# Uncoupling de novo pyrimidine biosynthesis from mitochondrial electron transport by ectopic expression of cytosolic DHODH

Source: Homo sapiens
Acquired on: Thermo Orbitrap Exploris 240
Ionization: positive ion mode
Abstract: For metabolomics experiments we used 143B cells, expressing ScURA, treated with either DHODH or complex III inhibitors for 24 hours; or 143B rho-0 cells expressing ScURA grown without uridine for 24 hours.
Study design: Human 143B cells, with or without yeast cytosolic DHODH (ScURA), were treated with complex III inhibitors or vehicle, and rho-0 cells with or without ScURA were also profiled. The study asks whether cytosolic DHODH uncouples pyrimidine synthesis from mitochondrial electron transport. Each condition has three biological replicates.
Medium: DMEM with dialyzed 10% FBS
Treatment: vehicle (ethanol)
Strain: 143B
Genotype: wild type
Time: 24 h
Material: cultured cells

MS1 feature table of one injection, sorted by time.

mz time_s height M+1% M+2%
322.202 85 1.0e5 - -
482.360 85 9.9e4 - -
309.127 85 4.1e5 - -
417.332 85 1.9e5 - -
223.169 85 1.9e5 - -
214.180 85 1.8e5 - -
306.207 85 1.8e5 - -
197.154 85 1.7e5 - -
323.186 85 1.7e5 - -
254.175 85 1.5e5 - -
268.227 85 1.4e5 - -
564.360 85 1.3e5 - -
221.154 85 1.2e5 - -
330.264 86 9.7e5 22 -
172.170 86 7.3e5 - -
332.280 86 6.6e5 - -
336.251 86 4.9e5 - -
272.259 86 4.6e5 - -
326.233 86 3.7e5 - -
276.232 86 3.5e5 - -
382.160 86 3.4e5 - -
279.170 86 3.2e5 - -
432.281 86 3.1e5 - -
242.175 86 2.6e5 - -
311.241 86 2.5e5 - -
199.169 86 2.5e5 - -
289.249 86 2.5e5 - -
217.107 86 2.4e5 - -
107.070 86 2.4e5 - -
183.138 86 2.3e5 - -
251.185 86 2.3e5 - -
315.228 86 2.1e5 - -
245.201 86 2.1e5 - -
235.169 86 2.0e5 - -
288.253 86 2.0e5 - -
579.285 86 1.9e5 - -
241.143 86 1.8e5 - -
468.309 86 1.8e5 - -
411.358 86 1.8e5 - -
357.239 86 1.8e5 - -
131.107 86 1.7e5 - -
73.065 86 1.7e5 - -
286.238 86 1.7e5 - -
213.112 86 1.6e5 - -
302.196 86 1.5e5 - -
343.259 86 1.5e5 - -
223.133 86 1.4e5 - -
265.180 86 1.4e5 - -
288.290 86 1.4e5 - -
323.233 86 1.4e5 - -
237.112 86 1.4e5 - -
111.081 86 1.3e5 - -
387.249 86 1.2e5 - -
332.207 86 1.0e5 - -
264.160 86 9.7e4 - -
231.159 86 9.6e4 - -
227.164 87 5.6e5 - -
228.160 87 4.9e5 - -
211.133 87 3.9e5 - -
375.322 87 3.8e5 - -
171.102 87 3.7e5 - -
325.249 87 3.7e5 - -
181.122 87 3.5e5 - -
198.185 87 3.1e5 - -
169.086 87 3.0e5 - -
476.307 87 2.9e5 - -
299.233 87 2.7e5 - -
311.233 87 2.7e5 - -
197.117 87 2.4e5 - -
313.249 87 2.3e5 - -
373.306 87 2.1e5 - -
433.327 87 2.0e5 - -
191.143 87 1.9e5 - -
240.196 87 1.6e5 - -
238.144 87 1.4e5 - -
180.159 87 1.3e5 - -
181.159 87 1.3e5 - -
377.338 87 9.5e4 - -
290.196 87 8.9e4 - -
186.149 88 5.8e5 - -
352.246 88 5.3e5 - -
290.269 88 4.1e5 - -
362.254 88 2.2e5 - -
207.138 88 2.1e5 - -
177.127 88 1.9e5 - -
480.217 88 1.8e5 - -
89.060 88 1.7e5 - -
409.343 88 1.6e5 - -
161.096 88 1.5e5 - -
297.217 88 1.5e5 - -
209.117 88 1.5e5 - -
433.342 88 1.4e5 - -
355.296 88 1.3e5 - -
115.075 88 1.3e5 - -
151.112 88 1.3e5 - -
195.102 88 1.2e5 - -
284.186 88 1.2e5 - -
359.226 88 1.1e5 - -
346.259 89 5.4e5 23 -
257.222 89 4.4e5 - -
